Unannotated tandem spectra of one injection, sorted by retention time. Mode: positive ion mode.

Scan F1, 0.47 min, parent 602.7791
(136.940,0.13)
(218.942,0.36)
(234.916,0.46)
(236.910,0.08)
(299.140,0.07)
(300.946,0.26)
(308.848,0.15)
(316.921,0.77)
(332.893,0.29)
(398.921,0.19)
(414.896,0.16)
(416.882,0.11)
(425.134,1.00)
(480.922,0.30)
(488.831,0.15)
(496.898,0.30)
(515.286,0.06)
(528.842,0.12)
(578.894,0.21)
(579.353,0.19)
(586.812,0.09)
(594.875,0.26)

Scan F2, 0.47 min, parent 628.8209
(136.938,0.23)
(176.873,0.12)
(218.942,0.38)
(234.915,0.60)
(300.144,0.10)
(300.949,0.41)
(316.918,0.83)
(332.894,0.38)
(334.887,0.09)
(398.921,0.12)
(398.935,0.20)
(414.899,0.26)
(425.136,1.00)
(470.814,0.09)
(480.919,0.16)
(488.826,0.13)
(496.894,0.25)
(504.799,0.17)
(512.876,0.26)
(578.899,0.29)
(594.882,0.28)
(610.851,0.31)

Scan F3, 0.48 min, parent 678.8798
(176.874,0.12)
(218.942,0.33)
(234.917,0.37)
(300.945,0.28)
(308.849,0.21)
(316.918,0.64)
(332.895,0.39)
(398.923,0.18)
(414.900,0.14)
(425.134,1.00)
(470.806,0.12)
(480.925,0.37)
(496.897,0.33)
(512.876,0.13)
(520.843,0.13)
(528.836,0.15)
(530.839,0.14)
(579.346,0.17)
(594.874,0.27)
(603.244,0.15)
(610.857,0.18)
(678.871,0.12)

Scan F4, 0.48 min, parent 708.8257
(176.872,0.12)
(218.942,0.28)
(234.914,0.39)
(292.868,0.12)
(300.942,0.20)
(316.917,0.39)
(318.913,0.06)
(332.893,0.25)
(334.896,0.14)
(340.875,0.13)
(398.917,0.21)
(414.895,0.15)
(425.135,1.00)
(453.164,0.21)
(480.932,0.29)
(496.904,0.17)
(512.878,0.26)
(514.863,0.08)
(578.905,0.30)
(580.900,0.26)
(594.882,0.11)
(618.854,0.12)

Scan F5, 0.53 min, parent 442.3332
(57.037,0.03)
(59.051,0.22)
(115.076,0.02)
(117.089,0.03)
(119.087,0.02)
(127.035,0.02)
(175.135,0.21)
(233.177,0.09)
(267.131,0.04)
(291.214,0.04)
(387.178,1.00)
(387.234,0.06)
(425.307,0.53)
(442.331,0.32)

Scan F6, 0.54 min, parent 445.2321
(59.062,1.00)
(136.940,0.02)
(175.133,0.08)
(233.173,0.05)
(387.179,0.20)
(425.311,0.26)
(442.224,0.02)
(442.335,0.22)
(445.228,0.59)

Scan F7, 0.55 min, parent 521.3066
(175.132,0.04)
(233.175,0.03)
(251.185,0.01)
(291.216,0.01)
(291.230,0.01)
(387.177,0.04)
(411.326,0.01)
(425.309,0.05)
(429.335,0.01)
(439.194,0.01)
(442.334,0.04)
(445.230,0.14)
(445.280,0.01)
(447.344,0.02)
(453.164,0.01)
(465.350,0.01)
(483.349,0.21)
(500.239,0.01)
(500.376,0.30)
(519.632,0.01)
(521.305,1.00)

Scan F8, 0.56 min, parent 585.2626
(175.132,0.07)
(233.172,0.07)
(291.215,0.05)
(299.138,0.33)
(349.253,0.03)
(387.185,0.02)
(425.307,0.02)
(445.233,0.08)
(453.166,0.02)
(483.350,0.11)
(500.375,0.17)
(521.304,1.00)
(541.390,0.36)
(558.418,0.92)
(585.270,0.12)

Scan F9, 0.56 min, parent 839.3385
(425.134,0.26)
(453.165,1.00)
(521.305,0.02)
(839.336,0.12)

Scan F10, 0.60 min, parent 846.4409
(119.086,0.14)
(135.080,0.04)
(281.138,0.12)
(295.117,0.03)
(397.200,0.03)
(413.889,0.02)
(415.209,1.00)
(432.236,0.59)
(502.314,0.03)
(846.438,0.42)

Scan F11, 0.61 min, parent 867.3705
(451.722,0.05)
(453.165,1.00)
(454.057,0.11)
(454.077,0.07)
(454.243,0.08)
(454.378,0.10)
(454.409,0.10)
(454.553,0.26)
(454.720,0.19)
(454.879,0.15)
(455.056,0.10)
(867.366,0.37)

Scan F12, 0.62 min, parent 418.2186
(118.070,0.08)
(119.085,1.00)
(120.089,0.75)
(121.093,0.08)
(121.099,0.04)
(127.035,0.04)
(136.080,0.08)
(418.216,0.28)

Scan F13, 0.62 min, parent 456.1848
(437.192,1.00)
(453.708,0.02)

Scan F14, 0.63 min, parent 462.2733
(119.085,0.13)
(120.087,0.07)
(135.079,0.04)
(136.082,0.02)
(417.213,0.09)
(437.192,0.40)
(455.167,1.00)
(456.170,0.50)
(462.276,0.18)

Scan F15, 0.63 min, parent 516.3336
(102.128,0.30)
(417.214,0.11)
(437.192,0.24)
(455.167,0.63)
(456.165,0.31)
(462.272,0.19)
(471.743,0.03)
(473.205,0.02)
(473.262,1.00)
(516.326,0.21)

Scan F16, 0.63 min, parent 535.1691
(417.216,0.09)
(437.192,0.25)
(453.164,0.71)
(455.166,0.53)
(456.168,0.29)
(462.273,0.12)
(462.296,0.02)
(473.260,1.00)
(516.326,0.29)
(535.163,0.08)

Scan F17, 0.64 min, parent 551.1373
(417.218,0.05)
(437.189,0.12)
(453.164,1.00)
(455.169,0.22)
(456.168,0.16)
(462.275,0.08)
(473.260,0.39)
(516.327,0.15)
(535.164,0.05)
(535.331,0.02)
(551.138,0.04)

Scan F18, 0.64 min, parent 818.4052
(119.084,0.19)
(135.079,0.05)
(175.132,0.05)
(233.173,0.05)
(281.136,0.06)
(387.181,0.18)
(404.207,0.10)
(415.210,0.97)
(417.218,0.03)
(432.236,0.52)
(437.192,0.10)
(453.164,1.00)
(455.167,0.22)
(456.171,0.12)
(462.271,0.06)
(473.263,0.32)
(516.330,0.12)
(535.160,0.03)
(551.317,0.08)
(599.434,0.18)
(616.459,0.70)
(818.410,0.18)

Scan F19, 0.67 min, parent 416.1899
(119.086,1.00)
(120.089,0.63)
(133.064,0.02)
(135.080,0.09)
(136.083,0.05)
(282.141,0.03)

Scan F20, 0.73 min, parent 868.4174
(453.165,1.00)
(454.169,0.93)

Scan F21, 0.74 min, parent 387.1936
(57.071,0.03)
(83.049,0.03)
(129.068,0.03)
(133.065,0.04)
(175.014,0.61)
(193.026,0.03)
(227.045,0.05)
(231.076,0.04)
(275.064,0.08)
(275.080,0.02)
(313.120,0.08)
(314.122,0.11)
(331.130,1.00)
(370.185,0.21)
(387.191,0.86)

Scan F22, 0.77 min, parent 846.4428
(119.086,0.10)
(135.080,0.03)
(281.138,0.07)
(415.210,1.00)
(432.237,0.47)
(674.503,0.03)
(846.440,0.20)

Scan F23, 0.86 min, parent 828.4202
(119.085,0.11)
(135.080,0.07)
(263.126,0.04)
(281.138,0.10)
(295.117,0.02)
(397.201,0.15)
(414.229,0.26)
(415.210,1.00)
(432.236,0.02)
(460.268,0.91)

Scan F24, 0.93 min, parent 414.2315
(115.054,0.02)
(117.067,0.02)
(119.085,1.00)
(129.056,0.04)
(133.065,0.09)
(135.080,0.23)
(157.100,0.02)
(159.115,0.04)
(163.074,0.17)
(187.110,0.02)
(199.109,0.02)
(217.122,0.03)
(247.130,0.03)
(263.127,0.17)
(313.119,0.02)
(343.230,0.02)
(365.134,0.92)
(397.200,0.53)
(414.228,0.27)

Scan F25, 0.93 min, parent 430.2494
(88.113,0.11)
(119.085,0.03)
(133.064,1.00)
(135.080,0.05)
(163.076,0.03)
(217.120,0.03)
(247.132,0.03)
(251.127,0.53)
(263.127,0.21)
(279.122,0.05)
(313.120,0.03)
(365.135,0.51)
(369.179,0.03)
(385.200,0.07)
(397.200,0.51)
(413.193,0.05)
(414.228,0.29)

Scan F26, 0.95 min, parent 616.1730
(133.086,0.01)
(251.127,0.08)
(263.127,0.02)
(274.276,0.01)
(279.123,0.01)
(365.135,0.04)
(385.203,0.01)
(397.198,0.05)
(413.193,0.01)
(414.230,0.04)
(430.256,0.09)
(459.282,0.02)
(473.145,0.01)
(498.148,0.01)
(498.368,0.01)
(515.189,0.01)
(515.310,0.23)
(515.394,0.07)
(557.163,0.12)
(599.437,0.01)
(614.211,0.01)
(616.175,1.00)

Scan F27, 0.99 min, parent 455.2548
(59.062,0.35)
(395.163,0.02)
(438.343,0.04)
(455.253,1.00)

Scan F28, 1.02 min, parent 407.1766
(133.066,0.06)
(159.118,0.03)
(163.076,1.00)
(230.247,0.14)
(299.258,0.05)
(315.132,0.03)
(315.146,0.07)
(321.242,0.10)
(321.258,0.03)
(327.071,0.03)
(343.155,0.26)
(344.320,0.09)
(360.183,0.09)
(371.194,0.10)
(381.106,0.12)
(381.135,0.04)
(388.210,0.16)
(388.259,0.05)

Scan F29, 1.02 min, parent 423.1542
(133.066,0.03)
(162.984,0.03)
(163.075,1.00)
(175.013,0.05)
(185.129,0.05)
(230.250,0.23)
(299.251,0.03)
(315.140,0.06)
(321.239,0.23)
(327.080,0.05)
(343.153,0.24)
(360.178,0.09)
(371.202,0.17)
(381.104,0.24)
(388.208,0.16)
(388.287,0.03)
(407.137,0.02)
(407.187,0.56)
(407.214,0.03)
(407.283,0.03)
(423.149,0.46)

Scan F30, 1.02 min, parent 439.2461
(119.087,0.29)
(133.066,0.09)
(163.076,1.00)
(175.020,0.13)
(230.250,0.27)
(261.113,0.24)
(299.256,0.11)
(315.135,0.46)
(319.060,0.16)
(321.243,0.14)
(343.141,0.10)
(343.157,0.27)
(371.199,0.11)
(381.111,0.18)
(388.202,0.09)
(388.217,0.13)
(388.264,0.15)
(389.329,0.08)
(390.107,0.08)
(407.137,0.20)
(407.176,0.38)
(423.155,0.69)

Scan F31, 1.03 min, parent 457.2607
(59.062,0.50)
(59.087,0.03)
(119.085,0.20)
(133.065,0.14)
(133.104,0.09)
(135.078,0.17)
(161.131,0.04)
(187.107,0.07)
(263.124,1.00)
(279.229,0.06)
(327.073,0.06)
(343.152,0.06)
(371.207,0.30)
(397.204,0.79)
(407.171,0.24)
(407.202,0.14)
(423.159,0.25)
(439.171,0.14)
(439.201,0.23)
(439.255,0.22)
(442.252,0.58)
(442.282,0.13)

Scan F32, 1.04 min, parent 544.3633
(88.114,0.14)
(161.131,0.08)
(184.072,0.37)
(230.247,0.08)
(261.114,0.08)
(263.127,0.27)
(263.236,0.04)
(397.207,0.17)
(423.150,0.10)
(439.195,0.04)
(439.253,0.05)
(442.258,0.12)
(457.251,0.21)
(469.112,0.05)
(484.305,0.04)
(485.373,0.04)
(502.271,0.06)
(502.317,0.73)
(525.168,0.06)
(542.321,1.00)
(542.431,0.04)
(544.363,0.30)

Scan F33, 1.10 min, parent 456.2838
(59.063,0.25)
(88.112,0.07)
(133.083,0.03)
(145.103,0.03)
(149.020,0.06)
(156.138,0.17)
(159.076,0.03)
(173.096,0.04)
(215.143,0.10)
(219.136,0.04)
(313.117,0.22)
(335.101,0.03)
(369.201,0.03)
(386.203,0.07)
(386.339,0.04)
(391.164,0.15)
(418.215,0.03)
(421.336,0.05)
(427.235,0.11)
(435.155,1.00)
(439.334,0.05)
(456.286,0.35)

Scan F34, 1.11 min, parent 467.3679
(149.026,0.03)
(156.136,0.22)
(215.141,0.08)
(219.138,0.05)
(279.231,0.04)
(313.115,0.12)
(313.134,0.04)
(369.179,0.05)
(369.200,0.08)
(373.175,0.04)
(386.211,0.06)
(391.164,0.13)
(391.290,0.06)
(397.198,0.04)
(421.328,0.06)
(427.238,0.03)
(427.309,0.03)
(429.239,0.07)
(435.155,1.00)
(456.163,0.07)
(456.283,0.43)
(456.301,0.13)

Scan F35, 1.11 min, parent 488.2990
(119.085,0.32)
(133.064,0.21)
(135.082,0.13)
(156.137,0.17)
(187.110,0.17)
(231.104,0.09)
(313.116,0.18)
(373.173,0.09)
(386.208,0.10)
(391.181,0.20)
(415.209,0.18)
(425.225,0.08)
(427.239,0.17)
(431.345,0.10)
(435.155,1.00)
(449.358,0.10)
(456.286,0.68)
(467.182,0.11)
(467.237,0.12)
(467.371,0.10)
(471.329,0.20)
(488.294,0.19)

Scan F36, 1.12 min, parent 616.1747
(133.063,0.01)
(133.083,0.01)
(159.115,0.02)
(187.110,0.04)
(313.118,0.02)
(359.207,0.02)
(391.172,0.03)
(415.210,0.04)
(425.233,0.02)
(431.354,0.01)
(435.155,0.16)
(456.255,0.02)
(456.287,0.09)
(467.181,0.02)
(471.272,0.01)
(471.327,0.03)
(488.296,0.07)
(488.352,0.09)
(498.148,0.02)
(557.163,0.12)
(599.442,0.04)
(616.174,1.00)

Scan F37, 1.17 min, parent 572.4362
(184.073,0.30)
(299.161,0.02)
(399.248,0.11)
(455.251,0.02)
(476.311,0.07)
(494.322,1.00)
(555.405,0.03)
(572.433,0.10)

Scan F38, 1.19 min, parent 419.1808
(133.064,0.10)
(134.065,0.02)
(135.079,0.12)
(136.083,0.05)
(145.103,0.02)
(149.097,0.03)
(157.099,0.05)
(158.102,0.03)
(161.095,0.03)
(171.115,0.04)
(172.121,0.02)
(199.111,0.05)
(207.102,0.34)
(208.102,0.10)
(217.122,0.05)
(263.127,0.32)
(264.129,0.08)
(397.200,1.00)
(398.202,0.53)
(398.282,0.02)
(398.325,0.28)
(419.183,0.35)

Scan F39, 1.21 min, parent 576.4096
(184.073,0.51)
(397.204,0.04)
(518.320,0.02)
(520.339,0.23)
(526.330,0.02)
(542.328,0.08)
(544.337,0.44)
(550.330,0.06)
(568.338,1.00)
(576.412,0.05)

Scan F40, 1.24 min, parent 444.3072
(57.072,0.03)
(89.056,0.04)
(119.083,0.13)
(121.064,0.05)
(133.063,0.05)
(133.086,0.08)
(199.073,0.28)
(231.104,0.04)
(283.176,0.12)
(283.188,0.05)
(299.163,0.24)
(315.177,0.10)
(383.197,0.08)
(383.288,0.07)
(383.328,0.61)
(399.250,1.00)
(399.293,0.04)
(423.325,0.27)
(427.304,0.11)
(440.295,0.04)
(440.350,0.35)
(440.381,0.07)

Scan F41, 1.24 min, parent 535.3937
(135.081,0.02)
(149.139,0.03)
(165.091,0.03)
(199.072,0.22)
(231.107,0.03)
(233.196,0.02)
(249.110,0.02)
(283.172,0.05)
(293.140,0.05)
(299.159,0.24)
(315.179,0.12)
(339.248,0.11)
(383.328,0.42)
(398.198,0.03)
(399.202,0.07)
(399.249,1.00)
(423.335,0.14)
(427.298,0.12)
(440.351,0.23)
(444.268,0.07)
(444.328,0.28)
(535.392,0.32)

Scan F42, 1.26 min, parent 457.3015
(59.063,0.47)
(133.065,0.69)
(161.133,0.08)
(249.116,0.10)
(388.663,0.04)
(435.156,1.00)
(457.304,0.22)

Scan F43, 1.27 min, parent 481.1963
(133.063,0.03)
(233.117,0.03)
(277.219,0.03)
(405.167,0.31)
(435.154,0.20)
(457.312,0.06)
(465.223,1.00)
(465.347,0.02)
(465.374,0.03)
(481.195,0.61)

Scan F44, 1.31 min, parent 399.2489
(55.057,0.12)
(57.073,0.20)
(57.079,0.03)
(59.062,0.12)
(119.087,0.22)
(120.087,0.18)
(124.999,0.03)
(147.116,0.20)
(159.019,0.28)
(199.070,0.19)
(199.083,0.06)
(299.164,1.00)

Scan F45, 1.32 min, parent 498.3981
(125.000,0.02)
(133.084,0.03)
(184.072,0.49)
(327.202,0.05)
(337.276,0.05)
(399.251,0.05)
(424.342,0.20)
(464.303,0.03)
(476.310,0.11)
(478.289,0.09)
(482.199,0.03)
(482.321,0.23)
(494.320,1.00)
(498.399,0.12)

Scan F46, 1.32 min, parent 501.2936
(59.063,0.43)
(133.085,0.04)
(184.072,0.35)
(327.198,0.09)
(337.271,0.04)
(399.249,0.06)
(399.337,0.03)
(424.339,0.13)
(424.379,0.03)
(453.149,0.02)
(456.234,0.03)
(464.311,0.05)
(476.296,0.02)
(476.316,0.07)
(478.289,0.06)
(481.370,0.02)
(482.206,0.03)
(482.323,0.23)
(492.758,0.06)
(494.322,1.00)
(498.401,0.20)
(501.294,0.22)

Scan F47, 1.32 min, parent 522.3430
(104.108,0.02)
(124.999,0.02)
(184.073,0.26)
(185.076,0.07)
(186.077,0.05)
(311.255,0.01)
(327.203,0.03)
(337.273,0.01)
(399.252,0.02)
(424.343,0.06)
(476.314,0.04)
(478.294,0.03)
(481.372,0.02)
(482.200,0.02)
(482.322,0.10)
(494.321,0.36)
(498.400,0.06)
(501.293,0.11)
(501.389,0.01)
(504.333,0.04)
(520.693,0.02)
(522.343,1.00)

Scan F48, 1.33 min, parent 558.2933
(104.106,0.03)
(184.072,0.18)
(185.074,0.05)
(186.077,0.05)
(424.342,0.03)
(476.314,0.04)
(482.325,0.06)
(494.319,0.24)
(498.400,0.03)
(499.222,0.15)
(501.293,0.06)
(504.332,0.07)
(522.343,1.00)
(558.294,0.95)

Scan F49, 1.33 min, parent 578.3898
(184.072,0.16)
(185.074,0.03)
(482.319,0.03)
(494.320,0.15)
(498.398,0.03)
(499.220,0.16)
(501.292,0.04)
(502.326,0.03)
(504.334,0.04)
(520.337,0.54)
(522.343,0.53)
(558.293,1.00)
(578.393,0.07)

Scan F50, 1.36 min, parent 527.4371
(125.000,0.04)
(184.073,0.73)
(337.272,0.03)
(386.277,0.02)
(502.327,0.18)
(520.337,1.00)

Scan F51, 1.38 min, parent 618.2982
(184.073,0.23)
(502.258,0.02)
(526.327,0.09)
(544.337,1.00)
(558.284,0.04)
(618.304,0.27)

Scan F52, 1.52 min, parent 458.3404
(57.072,0.02)
(59.062,0.17)
(115.063,0.07)
(119.084,0.50)
(121.065,0.36)
(133.084,0.47)
(135.082,0.10)
(145.101,0.04)
(147.080,0.02)
(165.091,0.09)
(209.112,0.16)
(247.202,0.18)
(263.226,0.08)
(291.233,0.10)
(315.179,0.06)
(405.333,0.07)
(441.317,1.00)
(458.339,0.07)

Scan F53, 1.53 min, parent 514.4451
(119.087,0.11)
(133.084,0.10)
(135.118,0.07)
(165.089,0.15)
(165.127,0.07)
(209.113,0.05)
(263.234,0.11)
(315.178,0.64)
(341.259,0.06)
(367.380,0.06)
(405.339,0.05)
(405.371,0.07)
(415.357,0.26)
(423.339,0.21)
(433.362,0.60)
(439.908,0.05)
(441.318,1.00)
(443.386,0.14)
(458.294,0.14)
(458.349,0.92)
(469.387,0.72)
(514.439,0.78)

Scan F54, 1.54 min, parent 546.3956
(104.107,0.05)
(124.999,0.02)
(184.073,0.74)
(502.327,0.09)
(520.338,1.00)
(528.341,0.13)
(529.373,0.04)

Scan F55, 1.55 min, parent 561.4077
(184.072,0.13)
(520.336,0.06)
(528.342,0.07)
(546.353,1.00)
(561.405,0.68)

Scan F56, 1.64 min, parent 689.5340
(133.085,0.03)
(177.111,0.02)
(459.277,0.19)
(504.306,0.03)
(556.439,0.09)
(627.459,0.03)
(644.490,1.00)

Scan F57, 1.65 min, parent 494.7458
(133.086,0.08)
(177.111,0.10)
(195.123,0.02)
(239.149,0.05)
(283.174,1.00)
(400.340,0.32)
(451.363,0.25)
(468.388,0.95)

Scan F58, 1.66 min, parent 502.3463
(125.000,0.08)
(184.073,1.00)
(313.273,0.07)
(443.273,0.02)
(478.327,0.16)
(496.337,0.63)
(502.346,0.09)

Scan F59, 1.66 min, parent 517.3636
(184.072,0.65)
(313.273,0.08)
(419.248,0.03)
(443.272,0.16)
(459.242,0.02)
(478.328,0.24)
(496.337,1.00)
(502.346,0.32)
(517.369,0.73)

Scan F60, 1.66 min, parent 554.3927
(146.981,0.03)
(184.072,0.12)
(313.272,0.07)
(459.247,0.65)
(478.329,0.04)
(496.338,0.84)
(517.366,0.04)
(518.320,1.00)
(554.391,0.07)

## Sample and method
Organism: Homo sapiens
This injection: material: plasma
Project: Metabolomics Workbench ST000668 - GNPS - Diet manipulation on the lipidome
